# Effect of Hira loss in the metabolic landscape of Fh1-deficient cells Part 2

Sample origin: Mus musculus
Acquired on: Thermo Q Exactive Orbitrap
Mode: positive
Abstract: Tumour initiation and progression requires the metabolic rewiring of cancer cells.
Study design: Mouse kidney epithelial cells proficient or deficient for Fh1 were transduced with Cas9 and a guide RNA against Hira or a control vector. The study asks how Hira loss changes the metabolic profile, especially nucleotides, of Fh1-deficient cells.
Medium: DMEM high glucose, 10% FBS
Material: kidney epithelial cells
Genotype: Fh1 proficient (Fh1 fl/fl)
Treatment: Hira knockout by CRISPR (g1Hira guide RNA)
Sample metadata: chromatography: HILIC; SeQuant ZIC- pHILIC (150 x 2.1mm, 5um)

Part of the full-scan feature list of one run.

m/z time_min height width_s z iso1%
569.288 15.30 1.1e5 10 - -
399.144 15.32 2.7e5 27 - -
275.103 15.32 1.3e5 28 - -
170.117 15.32 1.0e5 242 - -
708.944 15.35 1.1e5 14 - -
316.162 15.35 1.1e5 85 - -
188.176 15.37 5.2e5 48 - -
445.165 15.37 4.2e5 28 - -
212.064 15.37 2.8e5 20 - -
158.165 15.37 1.0e5 27 - -
98.984 15.39 7.8e5 9 - -
174.992 15.39 3.0e5 384 - -
212.123 15.39 1.9e5 8 - -
343.212 15.39 1.3e5 139 - -
88.076 15.41 8.0e5 5 - -
212.118 15.41 2.8e5 39 - -
315.158 15.43 8.0e5 91 - -
710.219 15.43 1.8e5 8 - -
252.163 15.47 3.2e5 14 - -
88.076 15.54 7.2e5 14 - -
610.183 15.56 9.8e4 142 - -
831.196 15.58 1.1e5 29 - -
98.984 15.62 8.2e5 11 - -
368.196 15.66 4.1e5 13 - -
295.078 15.66 2.4e5 15 - -
277.199 15.66 1.6e5 346 - -
70.064 15.66 1.5e5 10 - -
212.181 15.66 1.3e5 29 - -
242.158 15.66 1.0e5 20 - -
98.984 15.68 8.9e5 6 - -
197.101 15.68 8.7e5 14 - -
130.097 15.68 5.0e5 15 - -
158.092 15.68 5.0e5 15 - -
116.071 15.68 4.2e5 18 - -
219.083 15.68 1.5e5 16 - -
349.230 15.68 1.1e5 6 - -
127.075 15.68 9.7e4 123 - -
344.034 15.70 3.8e5 326 - -
597.294 15.70 2.0e5 15 - -
831.280 15.70 2.0e5 10 - -
221.138 15.70 1.5e5 156 - -
157.108 15.70 1.0e5 14 - -
175.112 15.73 5.5e5 16 - -
175.055 15.73 2.1e5 15 - -
203.223 15.73 2.1e5 9 - -
317.059 15.73 2.0e5 14 - -
127.098 15.73 1.7e5 14 - -
212.012 15.73 1.6e5 47 - -
175.096 15.75 2.5e5 18 - -
388.202 15.75 2.4e5 15 - -
208.162 15.75 1.8e5 345 - -
618.198 15.75 1.5e5 28 - -
212.127 15.77 2.1e5 68 - -
175.132 15.77 1.7e5 13 - -
175.184 15.77 1.5e5 9 - -
172.133 15.77 1.2e5 131 - -
212.112 15.79 1.3e5 14 - -
98.984 15.81 8.6e5 8 - -
212.124 15.81 1.7e5 20 - -
212.061 15.81 1.5e5 15 - -
112.087 15.81 1.4e5 53 - -
709.790 15.81 1.3e5 5 - -
706.225 15.81 1.2e5 33 - -
332.005 15.83 3.9e5 383 - -
617.822 15.83 2.0e5 8 - -
109.101 15.85 1.1e5 120 - -
326.988 15.85 9.7e4 73 - -
189.135 15.90 1.1e6 13 1 9
217.950 15.92 1.1e5 111 - -
98.984 15.94 8.2e5 9 - -
157.170 15.94 5.4e5 243 - -
831.195 15.94 1.5e5 23 - -
190.050 15.96 1.2e5 118 - -
212.064 16.02 2.3e5 33 - -
203.007 16.06 2.2e5 114 - -
831.029 16.11 1.7e5 8 - -
212.059 16.11 1.2e5 42 - -
164.067 16.13 4.2e5 220 - -
212.010 16.13 1.5e5 26 - -
198.185 16.15 1.0e5 196 - -
617.947 16.17 1.2e5 35 - -
399.144 16.19 1.1e5 63 - -
212.081 16.21 2.2e5 28 - -
212.112 16.24 1.2e5 19 - -
98.984 16.30 8.7e5 41 - -
212.067 16.30 1.3e5 13 - -
831.114 16.30 1.1e5 8 - -
369.152 16.30 1.1e5 78 - -
617.822 16.32 1.3e5 13 - -
354.035 16.32 1.3e5 138 - -
172.097 16.34 1.7e5 366 - -
111.067 16.36 2.0e5 238 - -
212.130 16.36 1.1e5 9 - -
247.227 16.43 1.2e5 121 - -
144.066 16.45 1.1e5 123 - -
276.196 16.47 7.3e5 347 - -
103.131 16.51 1.8e5 295 - -
201.973 16.51 1.1e5 96 - -
123.040 16.53 4.6e5 229 - -
139.018 16.58 2.2e5 245 - -
115.075 16.58 1.3e5 272 - -
275.258 16.64 1.2e5 379 - -
98.984 16.75 9.5e5 18 - -
142.948 16.75 6.1e5 144 - -
177.054 16.75 2.2e5 320 - -
142.086 16.75 1.7e5 292 - -
100.039 16.75 1.4e5 280 - -
212.075 16.85 1.1e5 31 - -
111.117 16.88 7.8e5 334 - -
240.142 16.92 3.2e5 376 - -
212.081 16.92 2.0e5 84 - -
831.028 16.92 1.1e5 21 - -
327.028 16.92 1.1e5 119 - -
288.225 16.94 2.7e5 256 - -
287.149 16.94 2.2e5 134 - -
212.066 16.98 1.6e5 33 - -
223.954 16.98 1.3e5 116 - -
212.078 17.00 1.5e5 12 - -
212.011 17.07 1.3e5 28 - -
212.112 17.07 1.0e5 27 - -
212.118 17.11 1.8e5 32 - -
348.028 17.17 1.3e5 153 - -
275.103 17.17 1.2e5 125 - -
151.112 17.17 1.2e5 129 - -
252.003 17.17 1.1e5 261 - -
320.243 17.24 1.2e5 39 - -
250.051 17.26 4.5e5 114 - -
217.107 17.26 3.3e5 386 - -
212.180 17.28 1.1e5 38 - -
176.989 17.32 1.1e5 288 - -
254.994 17.34 1.5e5 286 - -
150.112 17.34 1.5e5 33 - -
618.073 17.34 1.2e5 15 - -
183.975 17.34 1.1e5 118 - -
98.984 17.37 8.1e5 8 - -
241.154 17.37 5.5e5 378 - -
831.028 17.41 1.2e5 9 - -
710.076 17.41 1.0e5 10 - -
212.125 17.43 1.6e5 5 - -
327.024 17.43 9.7e4 120 - -
117.091 17.45 1.9e5 331 - -
831.280 17.47 9.9e4 9 - -
223.096 17.51 1.1e5 152 - -
346.031 17.54 3.6e5 327 - -
114.091 17.56 1.2e6 203 - -
332.999 17.56 4.5e5 331 1 10
216.066 17.56 2.0e5 128 - -
212.128 17.56 1.3e5 11 - -
98.984 17.58 8.9e5 13 - -
88.076 17.58 6.8e5 18 - -
222.921 17.58 1.3e5 46 - -
143.040 17.60 1.7e5 107 - -
300.194 17.60 1.3e5 31 - -
144.927 17.62 1.2e5 11 - -
136.076 17.64 9.2e5 486 - -
284.889 17.64 1.1e5 68 - -
244.902 17.64 1.0e5 37 - -
164.930 17.66 6.7e5 64 - -
140.971 17.66 1.8e5 31 - -
186.944 17.66 1.5e5 31 - -
202.922 17.66 1.2e5 28 - -
98.984 17.68 8.4e5 15 - -
226.904 17.68 5.0e5 6 - -
186.912 17.68 3.9e5 10 - -
204.922 17.68 1.8e5 9 - -
226.937 17.68 1.5e5 11 - -
180.964 17.68 1.5e5 13 - -
292.908 17.68 1.4e5 8 - -
332.868 17.68 1.0e5 10 - -
266.897 17.71 3.0e5 6 - -
89.107 17.73 5.8e5 25 - -
261.121 17.75 2.3e5 41 - -
425.214 17.75 1.9e5 124 1 31
405.200 17.75 1.9e5 14 - -
316.188 17.75 1.0e5 9 - -
147.162 17.77 1.0e5 61 - -
296.051 17.79 1.7e5 21 - -
201.110 17.79 1.1e5 6 - -
273.167 17.81 3.7e5 29 - -
253.059 17.81 2.3e5 14 - -
213.109 17.81 2.3e5 12 - -
253.179 17.81 1.7e5 242 - -
162.076 17.81 1.1e5 367 - -
166.975 17.83 5.2e5 19 - -
256.059 17.83 3.6e5 11 - -
173.078 17.83 2.0e5 25 - -
250.949 17.83 1.6e5 18 - -
239.089 17.83 1.3e5 15 - -
215.125 17.85 6.2e5 26 - -
186.957 17.85 2.2e5 15 - -
128.927 17.85 1.7e5 9 - -
823.295 17.85 1.6e5 10 - -
214.028 17.85 1.6e5 4 - -
128.937 17.87 7.3e5 13 - -
297.921 17.87 6.9e5 16 - -
128.943 17.87 5.5e5 18 - -
550.838 17.87 2.7e5 4 - -
612.867 17.87 1.2e5 12 - -
780.803 17.89 8.6e5 10 - -
696.820 17.89 7.5e5 13 1 10
168.953 17.89 5.1e5 15 - -
234.900 17.89 2.8e5 8 - -
310.207 17.89 2.6e5 13 - -
843.305 17.89 2.5e5 9 - -
561.829 17.89 2.2e5 11 - -
667.793 17.89 2.0e5 11 - -
739.311 17.89 2.0e5 6 - -
675.339 17.89 1.9e5 10 - -
761.797 17.89 1.2e5 10 - -
211.952 17.89 1.0e5 13 - -
720.775 17.91 1.2e6 13 - -
128.947 17.91 1.0e6 19 - -
169.980 17.91 9.3e5 18 - -
643.838 17.91 8.3e5 11 - -
742.757 17.91 7.8e5 10 - -
128.913 17.91 7.3e5 20 - -
398.885 17.91 6.4e5 14 - -
581.838 17.91 6.0e5 10 - -
791.793 17.91 5.8e5 9 - -
826.739 17.91 5.3e5 13 - -
718.803 17.91 4.8e5 6 - -
590.856 17.91 4.0e5 9 - -
831.813 17.91 3.7e5 9 - -
316.921 17.91 3.4e5 6 - -
603.820 17.91 3.4e5 10 - -
854.296 17.91 3.3e5 6 - -
528.855 17.91 3.1e5 8 - -
801.313 17.91 3.0e5 6 - -
802.784 17.91 2.9e5 10 - -
656.803 17.91 2.9e5 7 - -
142.967 17.91 2.9e5 8 - -
740.784 17.91 2.8e5 6 - -
717.331 17.91 2.7e5 6 - -
770.313 17.91 2.5e5 9 - -
896.285 17.91 2.0e5 9 - -
708.314 17.91 1.2e5 10 - -
168.968 17.91 1.2e5 14 - -
168.886 17.91 1.0e5 18 - -
769.812 17.94 1.2e6 10 1 9
782.776 17.94 1.2e6 13 - -
853.795 17.94 1.2e6 10 - -
758.821 17.94 1.1e6 9 - -
811.803 17.94 1.1e6 10 - -
862.813 17.94 1.0e6 10 - -
674.839 17.94 9.8e5 10 - -
804.758 17.94 8.4e5 13 - -
185.115 17.94 8.4e5 15 - -
764.739 17.94 7.9e5 11 - -
348.990 17.94 7.4e5 20 - -
157.084 17.94 7.1e5 21 - -
707.811 17.94 6.5e5 11 - -
209.973 17.94 5.8e5 18 - -
833.784 17.94 5.5e5 10 - -
749.803 17.94 5.0e5 11 - -
298.922 17.94 4.5e5 13 - -
698.765 17.94 4.1e5 13 - -
728.322 17.94 3.8e5 5 - -
771.785 17.94 3.3e5 5 - -
747.829 17.94 3.3e5 8 - -
541.820 17.94 3.0e5 14 - -
236.073 17.94 2.7e5 134 - -
645.811 17.94 2.7e5 8 - -
873.802 17.94 2.7e5 10 - -
705.839 17.94 2.7e5 13 - -
554.815 17.94 2.6e5 7 - -
644.339 17.94 2.5e5 6 - -
855.766 17.94 2.4e5 7 - -
686.330 17.94 2.3e5 9 - -
781.306 17.94 2.3e5 7 - -
302.905 17.94 2.3e5 11 - -
583.810 17.94 2.2e5 10 - -
865.288 17.94 2.1e5 9 - -
762.766 17.94 2.0e5 9 - -
70.316 17.94 1.3e5 10 - -
292.877 17.94 1.2e5 11 - -
602.349 17.94 1.1e5 8 - -
147.998 17.94 9.9e4 19 - -
442.901 17.96 1.2e6 13 - -
685.830 17.96 1.2e6 11 - -
106.972 17.96 9.5e5 16 - -
842.803 17.96 7.9e5 11 - -
895.785 17.96 7.1e5 11 - -
612.838 17.96 6.9e5 11 - -
844.776 17.96 6.6e5 11 - -
864.785 17.96 6.5e5 10 - -
601.847 17.96 6.1e5 13 - -
350.987 17.96 6.1e5 19 - -
665.820 17.96 5.8e5 11 - -
171.099 17.96 4.6e5 13 - -
634.820 17.96 4.5e5 11 - -
102.974 17.96 4.1e5 13 - -
875.775 17.96 4.1e5 7 - -
105.042 17.96 3.5e5 15 - -
252.025 17.96 3.2e5 19 - -
789.821 17.96 2.5e5 14 - -
104.008 17.96 2.1e5 16 - -
813.776 17.96 2.0e5 9 - -
519.838 17.96 2.0e5 11 - -
605.793 17.96 1.7e5 6 - -
164.136 17.96 1.7e5 12 - -
332.869 17.96 1.0e5 10 - -
309.204 17.98 1.1e6 21 - -
623.829 17.98 6.5e5 13 - -
687.802 17.98 4.0e5 10 - -
274.898 17.98 3.9e5 15 - -
553.814 17.98 3.8e5 13 - -
559.856 17.98 3.6e5 9 - -
729.794 17.98 3.4e5 11 - -
317.916 17.98 2.5e5 6 - -
759.321 17.98 2.4e5 7 - -
885.296 17.98 2.2e5 9 2 148
663.847 17.98 2.2e5 14 - -
801.815 18.00 5.1e5 11 - -
168.940 18.00 2.9e5 9 - -
234.902 18.00 2.8e5 9 - -
274.890 18.00 2.5e5 9 - -
526.832 18.00 2.1e5 13 - -
236.933 18.00 1.8e5 15 - -
201.110 18.00 1.7e5 6 - -
751.775 18.00 1.7e5 9 - -
128.961 18.02 6.6e5 18 - -
112.112 18.02 3.7e5 182 - -
227.125 18.02 2.1e5 16 - -
257.136 18.02 1.5e5 25 - -
98.984 18.04 6.3e5 15 - -
128.995 18.04 2.2e5 8 - -
84.911 18.04 1.9e5 10 - -
352.984 18.04 1.8e5 16 - -
128.911 18.06 2.7e5 10 - -
608.803 18.08 2.4e5 6 - -
692.785 18.08 1.8e5 5 - -
608.776 18.08 1.2e5 5 - -
180.964 18.08 1.1e5 9 - -
396.848 18.10 9.6e5 8 - -
418.856 18.10 8.7e5 8 - -
480.857 18.10 8.0e5 6 - -
396.874 18.10 8.0e5 8 - -
542.857 18.10 6.5e5 6 - -
462.820 18.10 6.2e5 6 - -
502.839 18.10 5.7e5 8 - -
440.838 18.10 5.6e5 8 - -
564.839 18.10 5.3e5 6 - -
568.784 18.10 4.0e5 5 - -
648.821 18.10 3.7e5 5 - -
586.821 18.10 3.5e5 6 - -
228.007 18.10 3.4e5 8 - -
732.803 18.10 3.0e5 6 - -
524.821 18.10 3.0e5 8 - -
670.803 18.10 2.9e5 6 - -
502.812 18.10 2.6e5 6 - -
626.839 18.10 2.3e5 6 - -
816.786 18.10 1.9e5 5 - -
330.877 18.10 1.9e5 6 - -
710.820 18.10 1.6e5 6 - -
336.871 18.10 1.5e5 5 - -
714.767 18.10 1.5e5 4 - -
199.094 18.10 1.5e5 26 - -
754.785 18.10 1.5e5 5 - -
374.892 18.10 1.0e5 6 - -
268.902 18.12 9.6e5 8 - -
224.912 18.12 6.7e5 8 - -
228.910 18.12 5.5e5 9 - -
292.882 18.12 2.7e5 8 - -
458.875 18.12 1.7e5 5 - -
748.776 18.12 1.5e5 5 - -
374.866 18.12 1.1e5 6 - -
372.830 18.15 9.3e5 6 - -
412.822 18.15 5.2e5 5 - -
412.848 18.15 5.1e5 6 - -
434.830 18.15 4.1e5 6 - -
496.831 18.15 3.9e5 6 - -
558.831 18.15 3.6e5 6 - -
478.794 18.15 3.1e5 6 - -
580.813 18.15 2.7e5 5 - -
308.856 18.15 2.7e5 5 - -
456.812 18.15 2.5e5 5 - -
518.812 18.15 2.3e5 5 - -
494.768 18.15 2.1e5 5 - -
664.794 18.15 2.0e5 5 - -
352.846 18.15 1.4e5 8 - -
406.202 18.15 9.9e4 51 - -
350.848 18.17 1.2e6 6 - -
328.866 18.17 7.7e5 9 - -
388.803 18.17 4.9e5 6 - -
284.876 18.17 4.1e5 6 - -
450.804 18.17 2.8e5 6 - -
428.796 18.17 2.7e5 6 - -
596.786 18.17 2.2e5 5 - -
160.894 18.17 2.0e5 4 - -
472.786 18.17 1.8e5 5 - -
534.786 18.17 1.7e5 6 - -
680.768 18.17 1.3e5 5 - -
180.904 18.17 1.1e5 9 - -
322.832 18.19 1.2e6 9 - -
366.822 18.19 7.6e5 9 - -
202.892 18.19 6.3e5 9 - -
244.884 18.19 4.9e5 9 - -
428.822 18.19 4.1e5 9 - -
574.805 18.19 3.1e5 8 - -
512.805 18.19 3.0e5 6 - -
